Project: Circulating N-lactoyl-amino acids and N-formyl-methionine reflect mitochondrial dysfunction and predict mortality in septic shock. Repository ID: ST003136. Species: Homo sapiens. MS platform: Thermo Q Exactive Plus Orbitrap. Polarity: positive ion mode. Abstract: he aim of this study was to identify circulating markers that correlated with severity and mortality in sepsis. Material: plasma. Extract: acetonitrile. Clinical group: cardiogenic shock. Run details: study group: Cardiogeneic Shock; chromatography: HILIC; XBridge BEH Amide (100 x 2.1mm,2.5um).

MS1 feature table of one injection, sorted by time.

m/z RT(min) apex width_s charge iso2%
271.119 3.73 3.9e4 5 - -
140.082 3.73 3.0e4 38 - -
215.056 3.75 4.6e5 6 1 -
314.104 3.75 2.5e5 10 - -
125.071 3.75 1.9e5 37 - -
110.071 3.75 1.8e5 17 - -
323.171 3.75 8.1e4 19 - -
353.089 3.75 5.3e4 11 - -
272.186 3.75 4.2e4 6 - -
393.223 3.75 3.0e4 6 - -
448.305 3.77 4.4e5 6 1 -
430.295 3.77 4.4e5 6 1 -
196.060 3.77 3.9e5 6 - -
595.211 3.77 3.9e5 10 1 11
150.112 3.77 3.0e5 5 - -
123.079 3.77 2.4e5 17 1 -
483.342 3.77 2.3e5 6 1 -
175.071 3.77 1.9e5 7 - -
301.118 3.77 1.8e5 16 - -
412.284 3.77 1.7e5 6 - -
271.092 3.77 1.6e5 7 1 -
361.165 3.77 1.5e5 7 1 -
407.119 3.77 1.3e5 11 1 -
240.144 3.77 1.2e5 6 - -
344.139 3.77 8.8e4 7 - -
100.039 3.77 5.7e4 54 - -
102.066 3.77 5.7e4 9 - -
383.147 3.77 4.5e4 9 - -
230.102 3.77 4.3e4 7 - -
226.107 3.77 4.0e4 35 - -
95.060 3.77 3.9e4 77 - -
163.133 3.77 3.2e4 41 - -
253.111 3.77 3.1e4 11 - -
308.116 3.77 3.0e4 11 - -
178.035 3.77 2.9e4 39 - -
74.096 3.79 4.4e5 35 1 -
254.220 3.79 3.3e5 6 - -
85.028 3.79 1.7e5 9 - -
256.224 3.79 1.3e5 6 - -
286.140 3.79 1.1e5 7 - -
